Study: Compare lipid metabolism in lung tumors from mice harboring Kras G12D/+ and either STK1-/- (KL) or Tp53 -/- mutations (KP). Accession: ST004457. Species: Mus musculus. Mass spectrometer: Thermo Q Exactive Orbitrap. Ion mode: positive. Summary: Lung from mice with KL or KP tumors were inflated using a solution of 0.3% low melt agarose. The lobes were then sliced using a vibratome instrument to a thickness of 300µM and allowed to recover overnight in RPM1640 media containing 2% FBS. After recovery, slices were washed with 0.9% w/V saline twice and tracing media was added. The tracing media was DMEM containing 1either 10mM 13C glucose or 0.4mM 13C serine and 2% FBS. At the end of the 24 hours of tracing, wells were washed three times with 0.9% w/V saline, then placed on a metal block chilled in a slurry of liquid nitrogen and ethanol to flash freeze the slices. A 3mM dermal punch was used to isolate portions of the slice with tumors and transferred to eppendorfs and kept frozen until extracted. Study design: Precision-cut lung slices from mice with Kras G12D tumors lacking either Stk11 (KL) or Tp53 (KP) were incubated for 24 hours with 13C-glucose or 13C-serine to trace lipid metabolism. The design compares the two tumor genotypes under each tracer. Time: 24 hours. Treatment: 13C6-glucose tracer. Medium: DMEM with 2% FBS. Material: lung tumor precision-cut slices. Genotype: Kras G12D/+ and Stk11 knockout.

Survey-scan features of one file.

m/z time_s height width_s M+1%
842.719 835 4.6e6 7 44
655.561 835 3.3e6 6 -
867.728 835 1.9e6 12 37
652.551 835 1.9e6 6 -
541.519 835 1.8e6 6 36
621.546 835 1.8e6 4 -
944.755 835 1.3e6 11 54
558.546 835 1.3e6 6 -
942.695 835 3.2e6 7 73
646.538 835 2.0e6 7 37
810.639 835 1.1e6 8 -
904.832 835 1.0e6 14 83
875.656 835 9.7e5 6 -
523.509 836 2.3e6 5 -
914.794 836 1.4e6 14 -
928.776 836 1.3e6 17 -
762.529 836 9.3e5 20 -
658.662 836 1.8e6 5 -
660.669 836 1.8e6 5 55
656.655 836 1.3e6 6 54
822.755 836 1.3e6 9 -
1004.864 836 1.2e6 16 -
918.740 836 9.7e5 12 -
634.614 837 1.0e7 6 47
616.603 837 7.9e6 13 46
652.642 837 5.2e6 6 32
662.676 837 2.0e6 5 33
800.655 837 1.3e6 8 -
853.687 837 1.0e6 12 -
860.769 837 9.8e5 8 54
781.763 837 9.0e5 12 -
670.611 837 5.7e6 6 50
776.653 837 4.1e6 7 42
970.786 837 3.8e6 13 76
883.772 837 3.6e6 14 71
891.727 837 3.4e6 12 -
876.647 837 1.5e6 7 -
929.780 837 1.2e6 10 -
830.663 837 1.2e6 11 -
821.664 837 1.1e6 8 -
692.655 837 1.1e6 5 52
671.561 838 2.4e6 5 -
684.650 838 1.6e6 5 -
659.666 838 1.0e6 5 -
834.680 838 5.7e6 4 45
955.852 838 3.3e6 17 -
982.880 838 3.3e6 15 66
714.603 838 2.0e6 7 63
852.684 838 1.9e6 12 -
927.741 838 1.9e6 9 -
968.754 838 1.7e6 6 80
960.894 838 1.7e6 16 -
633.638 838 1.5e6 5 -
717.613 838 1.2e6 6 64
780.760 838 1.0e6 18 -
794.687 839 9.2e6 5 48
800.708 839 6.2e6 5 42
908.806 839 2.3e6 14 64
693.543 839 1.5e6 5 48
707.583 839 1.3e6 4 -
804.722 839 1.2e6 4 -
992.756 839 1.2e6 18 -
705.577 839 1.1e6 4 49
844.711 839 1.0e6 3 -
702.567 839 9.1e5 4 -
877.652 839 9.1e5 5 -
824.733 839 5.5e6 12 -
716.634 839 5.5e6 19 60
978.775 839 1.4e6 4 56
672.565 839 9.3e5 6 -
918.695 840 6.5e6 5 49
611.540 840 5.0e6 4 39
664.588 840 3.4e6 5 39
632.561 840 3.0e6 5 39
632.635 840 2.5e6 6 -
806.729 840 1.3e6 5 -
615.580 840 9.9e5 5 -
667.598 840 1.7e6 7 -
667.506 840 1.5e6 4 46
660.629 840 1.2e6 5 52
626.572 840 1.0e6 9 51
916.740 840 9.0e5 6 51
631.603 841 8.7e6 5 42
802.669 841 4.0e6 8 54
642.618 841 1.1e6 4 46
681.618 842 4.1e6 6 40
591.535 842 9.4e5 9 -
840.690 842 1.2e6 6 -
841.785 843 3.3e6 8 65
838.779 844 2.4e6 12 -
854.658 844 2.1e6 9 40
1647.450 844 1.1e6 5 90
1652.376 844 1.5e6 6 104
843.792 845 3.1e6 8 50
839.780 845 3.0e6 7 -
847.806 845 2.1e6 9 47
622.578 845 1.8e6 6 45
829.746 845 1.0e7 8 63
827.739 845 7.6e6 9 63
832.756 845 6.4e6 9 -
